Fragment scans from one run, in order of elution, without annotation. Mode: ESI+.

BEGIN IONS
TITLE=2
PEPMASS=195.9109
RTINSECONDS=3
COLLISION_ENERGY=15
55.9340 36
71.9523 48
114.9481 55
118.9192 100
121.9474 62
127.0316 83
146.9629 36
155.0312 40
155.8775 76
164.8588 93
184.1117 45
187.8911 45
193.9060 43
END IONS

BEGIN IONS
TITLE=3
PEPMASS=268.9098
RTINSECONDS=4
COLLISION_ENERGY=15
116.9071 36
132.9057 55
134.8916 43
140.0054 50
148.9239 100
150.9011 43
150.9117 34
153.8595 55
157.8950 64
163.0779 45
178.0011 43
180.9219 55
181.0858 43
191.9141 45
192.9110 34
193.9877 43
198.9312 84
203.8948 39
210.8815 48
231.8623 95
252.8638 45
261.0755 50
END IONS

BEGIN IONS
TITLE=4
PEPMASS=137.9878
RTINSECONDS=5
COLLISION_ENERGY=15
93.0595 27
96.9606 100
97.9794 31
114.9708 38
END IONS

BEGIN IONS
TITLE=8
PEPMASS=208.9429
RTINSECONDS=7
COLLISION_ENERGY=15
72.9845 10
113.8892 9
114.8509 32
120.0875 8
132.9034 67
134.9014 10
141.0316 8
141.0565 7
149.9054 100
150.9080 16
150.9161 29
153.0746 11
158.8763 9
162.1636 9
165.0710 18
167.9141 26
167.9188 25
172.9175 13
173.9344 27
184.9695 16
192.0967 8
196.0752 9
END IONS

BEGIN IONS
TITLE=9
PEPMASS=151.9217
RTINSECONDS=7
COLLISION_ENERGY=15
66.9484 47
93.0213 66
107.9989 68
113.9676 100
116.9320 72
142.0167 72
END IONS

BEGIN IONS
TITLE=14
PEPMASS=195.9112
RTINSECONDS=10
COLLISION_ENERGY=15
75.0093 37
93.0792 32
106.0117 42
120.0801 27
128.9550 18
132.9036 52
135.0461 28
135.9427 19
138.9623 23
140.9462 23
151.0267 30
167.8077 21
168.0740 19
180.0714 100
185.9334 33
189.1406 21
END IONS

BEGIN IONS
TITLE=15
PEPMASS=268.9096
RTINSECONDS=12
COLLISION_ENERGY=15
55.9342 20
132.9028 100
148.9261 19
149.9003 32
149.9109 42
150.9134 20
150.9189 23
157.8620 36
166.1313 36
174.0104 19
175.8817 23
183.1162 23
185.9340 28
192.8712 17
210.8724 11
210.8790 64
216.9419 56
221.8788 22
224.1143 23
228.8953 52
236.9311 40
END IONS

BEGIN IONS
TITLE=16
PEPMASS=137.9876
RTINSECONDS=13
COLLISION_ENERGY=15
95.0889 89
96.9599 53
97.9661 100
111.1002 74
END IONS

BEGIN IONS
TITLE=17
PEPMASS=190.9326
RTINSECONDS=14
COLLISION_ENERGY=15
77.0405 27
96.9618 45
97.9622 17
132.9018 43
132.9893 18
145.1001 15
168.9233 100
END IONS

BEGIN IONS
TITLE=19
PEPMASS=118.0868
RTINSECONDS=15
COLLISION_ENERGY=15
72.0003 69
94.8997 27
96.9673 67
111.9754 100
118.0845 71
END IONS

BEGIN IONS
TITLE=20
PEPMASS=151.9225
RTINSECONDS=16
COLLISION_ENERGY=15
86.9773 75
93.0348 100
113.9662 72
118.9213 47
147.9968 42
END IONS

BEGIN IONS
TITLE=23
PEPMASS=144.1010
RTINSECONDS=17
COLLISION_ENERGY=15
124.1079 64
144.1030 100
END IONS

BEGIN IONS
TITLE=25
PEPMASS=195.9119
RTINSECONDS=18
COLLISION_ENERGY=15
67.9258 59
72.9388 92
82.0374 73
100.0715 51
103.8625 76
106.9666 92
114.9845 49
116.0209 59
116.8611 68
117.0220 100
118.9208 45
129.0445 92
131.0846 43
131.9712 78
132.0559 42
133.0776 62
140.9509 51
145.9403 41
146.1792 46
146.8468 54
174.1758 41
187.8672 59
END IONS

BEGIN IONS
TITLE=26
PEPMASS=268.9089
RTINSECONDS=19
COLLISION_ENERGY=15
97.0768 21
128.8931 27
131.0868 22
150.9134 36
151.9219 22
154.1915 45
176.1093 27
182.9393 48
192.8683 45
205.8362 25
208.9659 27
210.8781 100
210.8849 86
211.0736 40
215.8964 54
226.9268 67
263.7898 34
END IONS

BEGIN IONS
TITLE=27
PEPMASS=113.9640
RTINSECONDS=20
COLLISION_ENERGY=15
57.6554 100
END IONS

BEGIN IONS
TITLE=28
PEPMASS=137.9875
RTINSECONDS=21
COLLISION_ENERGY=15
98.9606 100
114.9701 39
END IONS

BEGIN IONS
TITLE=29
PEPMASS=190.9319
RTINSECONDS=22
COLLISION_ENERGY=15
104.9546 82
107.0472 43
107.0514 48
166.9337 42
168.9261 100
179.9177 51
END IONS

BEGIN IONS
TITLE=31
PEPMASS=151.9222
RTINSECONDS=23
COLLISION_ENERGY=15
66.9351 98
90.8909 57
92.0157 33
105.9352 80
108.0694 49
115.0689 100
136.0299 64
137.9845 76
146.1642 33
148.0526 33
END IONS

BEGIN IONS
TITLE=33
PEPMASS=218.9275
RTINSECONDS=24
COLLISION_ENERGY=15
70.9479 50
97.9352 79
116.9473 50
116.9916 57
118.9189 86
123.0787 68
134.1103 54
154.9349 59
159.9205 75
160.0801 79
206.1131 100
END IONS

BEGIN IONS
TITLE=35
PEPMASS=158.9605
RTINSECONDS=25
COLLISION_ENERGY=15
53.1941 38
110.0732 100
156.0413 64
END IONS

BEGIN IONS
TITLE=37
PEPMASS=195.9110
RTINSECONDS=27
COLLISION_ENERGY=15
62.9569 24
67.0053 17
72.9620 23
109.9546 26
117.9086 19
118.9182 21
120.9529 29
126.1317 64
129.8237 17
132.9011 29
138.9498 32
138.9640 16
139.1277 24
153.8534 22
156.9628 100
159.8108 24
194.2254 17
END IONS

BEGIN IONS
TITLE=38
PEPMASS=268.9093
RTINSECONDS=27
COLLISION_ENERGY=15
78.9512 20
132.8986 23
140.1856 45
150.0222 36
152.0969 20
153.8547 24
166.9332 62
167.8457 51
167.9164 70
167.9217 45
173.9156 29
192.8689 43
210.8691 20
210.8847 27
212.8853 49
216.7959 19
217.0128 100
217.2580 29
221.8527 31
228.8933 26
229.8300 30
END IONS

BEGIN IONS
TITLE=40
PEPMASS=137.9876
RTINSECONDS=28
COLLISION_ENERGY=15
96.9601 100
99.9583 47
116.5600 44
END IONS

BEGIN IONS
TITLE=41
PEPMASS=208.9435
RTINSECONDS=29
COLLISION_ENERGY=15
120.9516 8
123.0457 10
132.9031 100
133.0060 25
134.8914 15
134.9066 15
148.9132 9
149.9055 64
150.9131 44
167.0737 13
167.9175 40
169.0723 14
169.9085 22
175.9324 8
191.9404 8
193.8920 20
198.1200 27
END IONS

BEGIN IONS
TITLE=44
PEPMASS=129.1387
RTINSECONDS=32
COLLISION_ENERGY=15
105.1147 84
112.1143 100
129.1364 98
END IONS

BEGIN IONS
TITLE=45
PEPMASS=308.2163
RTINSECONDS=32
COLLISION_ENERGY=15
82.0666 7
112.1138 18
113.0790 5
132.9024 6
134.9030 6
185.1290 10
198.1139 5
209.8733 100
210.8700 17
210.8754 9
210.8810 8
211.8711 6
216.1225 12
227.8839 46
228.8824 14
242.8441 5
250.8907 11
250.8981 7
250.9064 6
268.9054 5
268.9134 6
281.8329 6
END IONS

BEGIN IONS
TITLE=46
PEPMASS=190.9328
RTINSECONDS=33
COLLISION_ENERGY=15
87.9825 76
110.0092 87
111.9761 74
124.1615 55
130.0162 39
131.0571 37
142.0872 92
144.0085 42
162.0715 50
162.9158 50
172.8798 66
179.9356 97
189.0672 100
END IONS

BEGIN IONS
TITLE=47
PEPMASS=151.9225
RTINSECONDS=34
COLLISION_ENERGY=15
64.9538 20
67.0194 17
68.0177 14
68.9814 67
69.9829 30
70.9797 22
80.0523 15
82.0133 19
86.9920 16
97.0531 20
107.0526 25
110.0098 100
110.0573 23
110.9740 14
111.0099 43
125.9929 63
141.9342 19
143.9828 16
END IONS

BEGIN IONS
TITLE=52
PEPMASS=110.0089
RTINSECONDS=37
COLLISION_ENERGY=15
68.9837 100
93.9595 47
END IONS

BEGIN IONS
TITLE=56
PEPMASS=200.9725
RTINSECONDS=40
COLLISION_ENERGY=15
92.8871 100
94.9312 32
102.9447 39
110.0573 25
161.9778 59
163.9767 31
END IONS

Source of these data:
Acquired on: Waters SYNAPT G2-S
